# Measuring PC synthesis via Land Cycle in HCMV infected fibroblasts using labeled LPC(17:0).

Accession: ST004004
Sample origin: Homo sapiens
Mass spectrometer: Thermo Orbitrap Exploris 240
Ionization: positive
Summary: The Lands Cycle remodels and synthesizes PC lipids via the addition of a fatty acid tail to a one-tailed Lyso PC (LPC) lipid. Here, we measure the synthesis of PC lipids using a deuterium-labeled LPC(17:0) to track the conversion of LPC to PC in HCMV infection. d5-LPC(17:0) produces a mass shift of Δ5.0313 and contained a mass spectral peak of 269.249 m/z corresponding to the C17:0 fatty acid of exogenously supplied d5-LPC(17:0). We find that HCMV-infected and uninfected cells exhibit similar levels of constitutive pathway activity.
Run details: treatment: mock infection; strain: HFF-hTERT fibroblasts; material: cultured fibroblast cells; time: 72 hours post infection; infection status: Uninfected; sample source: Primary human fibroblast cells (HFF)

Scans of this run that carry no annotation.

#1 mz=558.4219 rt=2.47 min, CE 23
66.9223  540; 68.0385  605; 80.9478  745; 113.1054  634; 117.0911  714; 200.8892  628; 259.8719  570; 286.7553  639; 443.0108  999

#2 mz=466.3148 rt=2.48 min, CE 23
63.0088  68; 184.0734  201; 320.2541  138; 357.0085  67; 376.1535  67; 388.2216  62; 449.2891  145; 466.3144  999

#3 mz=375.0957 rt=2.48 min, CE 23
69.0675  138; 79.0648  161; 132.0940  167; 222.9182  146; 231.8492  160; 249.9739  141; 262.7043  157; 276.9862  182; 291.0020  999; 306.0108  144

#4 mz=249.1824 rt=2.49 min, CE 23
249.1822  999

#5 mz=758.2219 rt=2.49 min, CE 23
80.9479  138; 221.0849  169; 239.0942  196; 281.0509  379; 299.0616  999; 355.0699  395; 359.0282  314; 415.0371  382; 429.0879  636; 503.1075  497

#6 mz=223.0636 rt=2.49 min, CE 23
87.8808  53; 145.0650  87; 167.1431  67; 207.0324  79; 223.0636  999

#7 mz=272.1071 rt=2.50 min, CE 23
54.0769  25; 144.0462  29; 215.2574  29; 272.1069  999

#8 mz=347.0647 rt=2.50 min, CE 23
172.7920  367; 193.2189  364; 289.1039  404; 291.0019  999; 305.0174  831

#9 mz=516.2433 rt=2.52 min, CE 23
64.9069  32; 106.9601  30; 117.1106  31; 337.3672  30; 401.8232  36; 423.2097  32; 463.6936  38; 516.2433  999

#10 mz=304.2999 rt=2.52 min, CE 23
70.9211  10; 82.1132  10; 94.8971  9; 201.8898  10; 260.9921  16; 291.0021  86; 304.2999  999

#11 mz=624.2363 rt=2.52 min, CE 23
74.0818  764; 80.9481  999; 140.8869  643; 229.9423  673; 239.0949  746; 264.2804  764; 469.4928  654

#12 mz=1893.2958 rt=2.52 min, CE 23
209.1237  999; 245.2318  923; 264.9713  965; 358.0960  781; 358.1337  836; 586.6921  864; 910.4334  957; 1683.6350  990

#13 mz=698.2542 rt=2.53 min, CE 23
80.9479  999; 157.0822  382; 239.0947  508; 295.1029  738; 349.0489  400; 369.1227  589; 401.7533  387; 470.5289  379; 520.2695  380; 675.4429  394

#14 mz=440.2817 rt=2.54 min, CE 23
133.9900  180; 249.2455  205; 311.1302  999; 319.7683  161; 322.8828  208; 334.2120  171; 382.9885  197; 425.9498  241; 440.2770  202

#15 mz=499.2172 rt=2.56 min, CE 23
65.0251  345; 95.1005  320; 236.1396  336; 249.0027  422; 250.8444  310; 295.0080  999; 309.1510  342; 313.0191  485; 325.2738  360; 437.0694  460

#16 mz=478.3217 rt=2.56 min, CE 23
478.3214  999

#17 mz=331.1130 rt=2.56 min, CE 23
60.9502  36; 62.9817  562; 69.9868  34; 80.9479  52; 147.0343  32; 202.0891  66; 202.9819  36; 213.0498  50; 231.0608  115; 331.1131  999

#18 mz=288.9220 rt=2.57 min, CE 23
84.9940  253; 87.0553  279; 90.9767  999; 110.0627  320; 116.1104  279; 202.0657  444; 220.9350  879

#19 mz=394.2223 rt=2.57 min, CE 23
59.9149  753; 74.0593  902; 102.9012  831; 109.8547  743; 136.8274  744; 218.9522  999

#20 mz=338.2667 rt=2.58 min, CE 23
57.9909  19; 87.1044  19; 258.7301  19; 306.6771  19; 338.2666  999

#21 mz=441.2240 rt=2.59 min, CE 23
80.9478  66; 83.0069  50; 138.8273  48; 261.2864  50; 333.8960  52; 379.0542  47; 434.2644  47; 441.2241  999

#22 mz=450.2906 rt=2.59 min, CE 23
71.0443  72; 80.9479  87; 182.9108  113; 202.0657  134; 206.1111  78; 244.1701  80; 289.9042  81; 350.8144  69; 399.7263  69; 450.2890  999

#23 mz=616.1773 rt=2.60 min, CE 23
117.0910  76; 175.1330  109; 233.1747  54; 399.9706  58; 616.1761  999

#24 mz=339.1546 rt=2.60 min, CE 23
62.9819  164; 91.9596  117; 124.9055  132; 129.9890  122; 230.2693  115; 339.1540  999

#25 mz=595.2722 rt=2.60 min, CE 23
65.0434  19; 114.9919  19; 124.8688  19; 435.0945  17; 521.1984  61; 539.2146  18; 551.2850  31; 577.2618  20; 578.1323  22; 595.2722  999

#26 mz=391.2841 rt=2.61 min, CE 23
85.8838  918; 216.9833  999; 301.6736  904; 312.2180  953

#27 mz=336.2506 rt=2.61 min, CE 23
212.0478  46; 336.2510  999

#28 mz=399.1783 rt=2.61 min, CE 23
67.9387  37; 207.7737  34; 250.9687  32; 277.7429  32; 299.0815  39; 399.1775  999

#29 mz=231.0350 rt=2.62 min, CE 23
173.1049  189; 199.0102  185; 201.8776  184; 217.0197  999; 231.0353  960

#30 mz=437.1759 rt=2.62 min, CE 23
53.2049  53; 86.1507  67; 94.9954  59; 105.8180  58; 160.6086  59; 437.1760  999

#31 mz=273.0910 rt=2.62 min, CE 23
273.0910  999; 273.1848  18; 273.2216  8

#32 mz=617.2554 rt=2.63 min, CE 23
106.8851  89; 160.9785  81; 174.9401  80; 192.1924  80; 330.3717  88; 482.4102  82; 499.1902  151; 525.8199  77; 573.2632  999; 617.2522  556

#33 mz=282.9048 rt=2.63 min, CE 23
53.0157  999; 63.0765  745; 112.8900  776; 144.0693  843; 165.9122  813; 231.2076  774

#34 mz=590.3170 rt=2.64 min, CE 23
136.8812  820; 140.0497  894; 359.9522  853; 385.4118  853; 433.8381  973; 523.0396  999

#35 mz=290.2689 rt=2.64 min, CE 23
53.0664  9; 75.9252  9; 124.8534  8; 276.9861  30; 290.2690  999

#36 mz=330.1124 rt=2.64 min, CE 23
127.9221  45; 132.0621  44; 162.9558  43; 250.8939  42; 269.8799  57; 330.1124  999

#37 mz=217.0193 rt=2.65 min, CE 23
64.9337  156; 82.0090  190; 126.8952  187; 155.0614  170; 155.0701  218; 170.8785  157; 175.1114  209; 202.0658  298; 203.0039  478; 217.0203  999

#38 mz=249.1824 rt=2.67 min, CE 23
249.1822  999

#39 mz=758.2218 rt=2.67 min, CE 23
80.9479  164; 221.0851  186; 239.0947  192; 281.0510  374; 299.0617  999; 355.0695  333; 359.0281  334; 415.0367  486; 429.0887  618; 503.1074  618

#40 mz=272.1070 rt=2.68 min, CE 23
53.9099  29; 58.0407  36; 83.8763  44; 94.8638  32; 240.7934  34; 272.1070  999

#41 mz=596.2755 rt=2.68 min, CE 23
142.1337  60; 157.8986  60; 271.7660  60; 465.4564  55; 471.7869  51; 596.2753  999

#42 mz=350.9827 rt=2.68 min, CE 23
282.9048  999; 327.3229  335

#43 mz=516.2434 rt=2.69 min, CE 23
87.8831  31; 108.0295  28; 246.7246  34; 326.8875  32; 516.2433  999

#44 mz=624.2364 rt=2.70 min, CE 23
210.7746  777; 295.1033  999; 350.3257  809; 352.6545  721; 402.0047  827; 402.8959  888; 430.9773  772

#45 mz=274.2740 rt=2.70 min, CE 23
95.0372  51; 117.0560  53; 132.0583  42; 134.9661  43; 274.2740  999

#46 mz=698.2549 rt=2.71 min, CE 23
80.9479  683; 221.0843  474; 239.0955  999; 248.8461  434; 295.1033  899; 338.0461  448; 369.1226  627; 403.8248  483; 640.2416  557; 676.4023  465

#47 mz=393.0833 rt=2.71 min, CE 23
51.9154  263; 199.0255  432; 247.8047  259; 293.0311  999; 311.0380  285; 351.0905  238

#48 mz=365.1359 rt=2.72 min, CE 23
77.8806  36; 117.9480  48; 120.9530  32; 332.9590  56; 362.1511  38; 365.1359  999

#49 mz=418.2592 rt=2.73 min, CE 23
71.9981  907; 122.1346  999; 126.8494  903; 220.0671  837; 311.0961  911; 410.4646  880; 411.2984  988

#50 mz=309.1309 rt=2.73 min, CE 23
106.0667  17; 156.8494  20; 174.0578  37; 231.1165  29; 265.1409  22; 292.2274  25; 309.1306  999

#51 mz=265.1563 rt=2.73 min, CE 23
113.9333  681; 135.8291  431; 194.0412  512; 202.0657  999; 204.9713  528; 236.9863  577

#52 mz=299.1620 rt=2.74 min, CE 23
83.0678  209; 92.0541  174; 238.2471  153; 246.2108  153; 267.1193  195; 299.1613  999

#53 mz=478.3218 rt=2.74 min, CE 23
145.9591  6; 478.3212  999

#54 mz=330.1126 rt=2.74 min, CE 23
62.9817  999; 101.9325  103; 115.0619  91; 177.7954  79; 202.0656  175; 231.0595  154

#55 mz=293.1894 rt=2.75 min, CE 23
63.9260  130; 189.0497  137; 202.0657  238; 293.1895  999

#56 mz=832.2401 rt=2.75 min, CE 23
169.9115  102; 221.0843  112; 239.0961  187; 281.0513  127; 299.0626  351; 355.0701  999; 383.9125  92; 429.0901  147; 503.1061  111; 533.2697  95

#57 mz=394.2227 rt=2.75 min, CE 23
51.0428  767; 99.9301  753; 109.8874  765; 165.0673  776; 199.9811  726; 225.1120  908; 284.7969  787; 288.9729  999

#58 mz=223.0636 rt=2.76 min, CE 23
65.9963  57; 87.9552  54; 145.0650  71; 167.1429  88; 181.1588  59; 223.0636  999

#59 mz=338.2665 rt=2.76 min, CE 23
168.9878  36; 307.9088  34; 338.2667  999

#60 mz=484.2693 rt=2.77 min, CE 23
202.0657  664; 335.8117  390; 368.1798  406; 484.2762  999

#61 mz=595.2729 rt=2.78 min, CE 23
80.9479  25; 112.0238  23; 120.8781  21; 150.0274  22; 475.4065  22; 521.1984  78; 578.1350  23; 595.2720  999

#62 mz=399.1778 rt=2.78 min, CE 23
58.0504  32; 60.9637  36; 86.9366  32; 92.0189  30; 117.9085  32; 272.1001  34; 399.1776  999

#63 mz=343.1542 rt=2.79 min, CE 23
129.9383  970; 223.9838  893; 324.0127  999

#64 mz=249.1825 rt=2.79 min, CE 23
87.1073  455; 90.1166  402; 91.0974  394; 100.9781  364; 123.1170  445; 124.0914  413; 135.0806  999; 196.1340  447; 214.8469  483

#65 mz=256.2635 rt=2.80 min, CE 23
256.1844  10; 256.2635  999

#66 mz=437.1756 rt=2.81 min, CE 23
57.9432  47; 106.0641  52; 108.8694  55; 108.9767  63; 130.8776  58; 260.1519  51; 289.7903  55; 390.0826  49; 437.1758  999

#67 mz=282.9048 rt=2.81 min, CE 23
55.0754  760; 62.9944  690; 70.9100  999; 93.1113  689; 131.0131  746; 188.0656  691

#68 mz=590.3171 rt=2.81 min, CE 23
68.5308  500; 69.4007  491; 101.1733  499; 102.3126  530; 103.3397  550; 111.4847  534; 133.8978  570; 182.2436  521; 202.0658  999; 235.5441  510

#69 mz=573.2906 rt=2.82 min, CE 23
152.1781  899; 177.1110  940; 370.6852  999

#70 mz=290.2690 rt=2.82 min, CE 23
71.9363  19; 82.0493  17; 200.7640  19; 202.8784  17; 212.0126  17; 276.9864  54; 281.2810  17; 290.2690  999

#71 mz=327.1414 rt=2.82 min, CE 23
127.9328  26; 163.8976  28; 196.0601  26; 202.0659  40; 309.1617  30; 327.1414  999

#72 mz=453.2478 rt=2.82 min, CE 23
101.9216  769; 174.8083  999; 345.8412  838

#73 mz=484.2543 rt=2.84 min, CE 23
53.4534  899; 59.9510  857; 75.5412  871; 77.1809  868; 79.2762  830; 84.7055  999; 94.5790  949; 108.6313  796; 179.3980  916; 405.6142  856

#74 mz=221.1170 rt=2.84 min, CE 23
50.8947  21; 66.8965  28; 90.9766  69; 221.1171  999

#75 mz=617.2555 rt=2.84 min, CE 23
86.8739  155; 190.8447  123; 202.2519  174; 499.1909  201; 520.2397  141; 573.2646  999; 617.2522  880

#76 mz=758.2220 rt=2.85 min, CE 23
149.0450  127; 221.0847  155; 239.0951  227; 281.0511  252; 299.0618  999; 355.0697  414; 359.0281  408; 415.0361  446; 429.0885  671; 503.1078  510

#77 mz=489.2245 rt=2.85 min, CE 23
84.0558  69; 103.9823  77; 147.9357  75; 218.2405  79; 233.2521  91; 352.7986  74; 418.9982  105; 489.2238  999

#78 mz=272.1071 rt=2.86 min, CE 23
196.9843  49; 217.9310  47; 272.1070  999

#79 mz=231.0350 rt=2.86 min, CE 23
64.8973  341; 74.8734  345; 107.8674  367; 123.0742  366; 126.8905  374; 127.0266  374; 202.0889  716; 208.2384  353; 217.0193  685; 231.0353  999

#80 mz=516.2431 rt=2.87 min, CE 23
97.0369  36; 154.0123  31; 163.9204  31; 186.8444  36; 516.2431  999

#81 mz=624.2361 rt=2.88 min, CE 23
99.0939  574; 113.8522  543; 137.8943  483; 275.3061  529; 295.1028  999; 402.8672  581

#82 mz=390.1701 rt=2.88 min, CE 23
59.9054  393; 95.9447  364; 144.8530  336; 213.8120  377; 268.0975  999; 304.1932  399

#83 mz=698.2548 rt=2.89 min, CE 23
80.9479  468; 109.1379  391; 135.8603  389; 209.1509  381; 239.0953  999; 288.2674  454; 295.1026  668; 369.1214  749; 377.7427  380; 696.5418  412

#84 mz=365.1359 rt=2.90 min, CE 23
127.9460  28; 153.0187  31; 267.1435  35; 365.1357  999

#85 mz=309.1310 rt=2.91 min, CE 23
71.9124  36; 76.8712  34; 174.0588  47; 280.8459  32; 292.2271  90; 309.1305  999

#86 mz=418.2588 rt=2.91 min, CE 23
61.9250  515; 113.0348  479; 121.0442  570; 126.0053  564; 132.1428  492; 202.0891  999; 279.9766  511; 302.2720  493; 339.9791  588; 375.1693  527

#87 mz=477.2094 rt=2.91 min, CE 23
97.1277  87; 155.8319  89; 202.0657  137; 320.8222  78; 451.4632  68; 477.2097  999

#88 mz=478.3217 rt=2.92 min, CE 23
70.9674  16; 130.9225  16; 149.1453  14; 168.9406  18; 177.0875  18; 478.3212  999

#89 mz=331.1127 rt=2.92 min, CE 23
52.9066  57; 62.0423  64; 62.9818  433; 80.9480  88; 131.9797  54; 200.0019  60; 238.2539  59; 275.1527  52; 328.0554  54; 331.1134  999

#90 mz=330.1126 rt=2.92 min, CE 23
80.9476  56; 132.1376  60; 202.0657  83; 330.1126  999

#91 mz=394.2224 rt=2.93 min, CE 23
55.0179  999; 123.9512  896; 149.0598  808; 150.8645  828; 168.8190  890; 250.8652  700; 279.1019  865; 310.8100  802

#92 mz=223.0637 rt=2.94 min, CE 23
56.0556  59; 102.9622  52; 122.1557  55; 125.0519  66; 163.1465  57; 189.1213  57; 207.0310  89; 223.0636  999

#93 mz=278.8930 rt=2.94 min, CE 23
80.9478  999; 83.1117  457; 261.2213  648

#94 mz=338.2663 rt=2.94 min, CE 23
268.9511  55; 293.1024  57; 338.2659  999

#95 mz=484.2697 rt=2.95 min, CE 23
58.3339  856; 58.4399  884; 64.5898  873; 115.8187  919; 117.5680  907; 118.8375  934; 122.1413  899; 135.3369  999; 155.5262  890; 198.0499  964

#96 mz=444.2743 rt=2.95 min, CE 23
64.0424  999; 126.9147  841; 323.7914  882; 345.0863  770; 379.7490  986; 384.6640  876

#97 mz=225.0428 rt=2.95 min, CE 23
64.8878  121; 68.9705  131; 180.0802  119; 225.0431  999

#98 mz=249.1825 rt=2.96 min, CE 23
249.1823  999

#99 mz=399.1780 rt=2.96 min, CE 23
74.0900  29; 77.9111  29; 84.0734  29; 106.0633  28; 129.1031  29; 202.0656  53; 355.8220  32; 385.1818  34; 399.1773  999

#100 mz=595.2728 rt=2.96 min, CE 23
71.0994  30; 99.9900  30; 218.2092  28; 255.2912  28; 312.2888  25; 521.2026  49; 595.2722  999

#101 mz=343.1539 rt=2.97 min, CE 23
95.9163  853; 104.1364  771; 107.8823  820; 154.1873  829; 165.1001  999

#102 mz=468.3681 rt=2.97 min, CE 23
184.0733  999; 245.2267  110; 263.2370  159; 280.2631  252; 298.2737  120; 308.2920  47; 357.2962  49; 468.3678  196

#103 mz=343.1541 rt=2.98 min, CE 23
69.3999  810; 71.1191  775; 84.7611  962; 115.2867  999; 194.3235  877; 248.7115  859

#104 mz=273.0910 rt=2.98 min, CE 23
202.0891  8; 273.0911  999

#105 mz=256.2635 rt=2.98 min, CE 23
256.2634  999

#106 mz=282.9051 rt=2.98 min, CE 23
116.9041  210; 172.0676  219; 203.0858  999; 212.9240  244; 245.0546  207

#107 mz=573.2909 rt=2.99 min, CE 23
60.7782  998; 62.5623  992; 79.4019  999

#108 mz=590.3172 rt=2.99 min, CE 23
129.8921  895; 193.0309  999; 325.9212  938; 376.4138  976; 511.1500  941

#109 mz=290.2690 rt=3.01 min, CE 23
56.4280  41; 56.7357  39; 67.2930  36; 68.2423  43; 86.4862  33; 103.1898  36; 111.3837  41; 210.6988  37; 276.9862  61; 290.2689  999

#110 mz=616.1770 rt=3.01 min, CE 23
145.1694  47; 202.0655  86; 350.8923  45; 616.1761  999

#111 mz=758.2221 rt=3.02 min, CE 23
80.9480  128; 221.0849  124; 239.0949  177; 281.0508  291; 299.0615  999; 355.0698  344; 359.0288  387; 415.0372  378; 429.0881  577; 503.1075  587

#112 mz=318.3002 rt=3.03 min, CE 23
305.0163  55; 318.3000  999

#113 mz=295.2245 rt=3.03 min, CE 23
72.9857  112; 104.0688  97; 119.9728  96; 165.0756  105; 206.8737  113; 217.1014  161; 277.2161  112; 288.7088  104; 295.2260  999

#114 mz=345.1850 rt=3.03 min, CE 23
53.9966  863; 68.0078  999; 122.9411  926; 154.1168  841; 249.7370  972; 290.9978  957

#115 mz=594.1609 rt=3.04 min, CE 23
80.8787  472; 99.0596  486; 136.1107  490; 152.9576  582; 184.0735  999; 289.1431  557; 307.6659  517; 316.0491  601; 461.4103  585

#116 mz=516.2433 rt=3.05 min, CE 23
91.9982  33; 103.9550  32; 202.0656  62; 516.2434  999

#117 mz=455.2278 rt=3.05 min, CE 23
87.8808  549; 195.1597  578; 202.0656  999; 278.1886  479; 341.7603  596

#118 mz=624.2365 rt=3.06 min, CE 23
79.0736  988; 103.1172  982; 117.0854  991; 210.1993  962; 295.1042  896; 323.7817  992; 325.3317  902; 366.7951  877; 376.2977  999
